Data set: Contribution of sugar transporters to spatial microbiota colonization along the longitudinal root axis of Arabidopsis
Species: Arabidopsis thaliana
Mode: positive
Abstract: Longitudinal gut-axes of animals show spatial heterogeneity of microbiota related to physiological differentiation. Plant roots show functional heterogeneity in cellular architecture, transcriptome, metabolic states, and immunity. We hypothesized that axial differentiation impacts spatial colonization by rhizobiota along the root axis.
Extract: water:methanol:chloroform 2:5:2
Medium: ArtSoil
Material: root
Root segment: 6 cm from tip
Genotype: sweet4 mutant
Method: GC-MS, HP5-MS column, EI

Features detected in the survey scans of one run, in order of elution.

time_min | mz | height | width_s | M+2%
12.67 | 262.0 | 1.8e3 | 2 | -
12.67 | 213.1 | 1.6e4 | 2 | -
12.67 | 217.1 | 1.3e4 | 2 | -
12.67 | 348.2 | 1.1e4 | 2 | -
12.67 | 243.1 | 1.1e4 | 2 | -
12.67 | 128.0 | 7.8e3 | 2 | -
12.67 | 316.1 | 5.6e3 | 2 | 16
12.67 | 214.1 | 5.4e3 | 2 | -
12.67 | 245.1 | 5.2e3 | 2 | -
12.67 | 101.0 | 4.8e3 | 2 | -
12.67 | 305.1 | 4.5e3 | 2 | -
12.67 | 349.1 | 4.4e3 | 2 | -
12.67 | 408.2 | 3.3e3 | 2 | -
12.67 | 229.1 | 3.1e3 | 2 | -
12.67 | 98.0 | 3.0e3 | 2 | -
12.67 | 119.0 | 2.9e3 | 2 | -
12.67 | 199.0 | 2.9e3 | 2 | -
12.67 | 221.0 | 2.6e3 | 3 | -
12.67 | 135.0 | 2.6e3 | 3 | -
12.67 | 336.1 | 2.5e3 | 2 | 17
12.67 | 170.0 | 2.1e3 | 2 | -
12.67 | 201.0 | 2.0e3 | 2 | -
12.67 | 173.0 | 2.0e3 | 2 | -
12.67 | 145.0 | 1.8e3 | 2 | -
12.68 | 103.0 | 1.2e4 | 5 | -
12.68 | 246.1 | 3.7e3 | 2 | -
12.68 | 70.0 | 3.2e3 | 3 | -
12.68 | 154.0 | 2.4e3 | 2 | -
12.68 | 104.0 | 1.9e3 | 3 | -
12.68 | 307.1 | 5.3e3 | 2 | -
12.68 | 271.0 | 4.6e3 | 2 | -
12.69 | 451.1 | 3.1e3 | 2 | 24
12.74 | 197.0 | 2.3e3 | 2 | -
12.74 | 174.1 | 4.3e3 | 2 | -
12.78 | 231.0 | 2.2e3 | 2 | -
12.79 | 197.1 | 2.7e3 | 2 | -
12.82 | 277.1 | 3.5e3 | 2 | 15
12.82 | 160.0 | 2.9e3 | 2 | -
12.82 | 233.1 | 1.8e3 | 2 | -
12.82 | 307.1 | 1.3e4 | 2 | 14
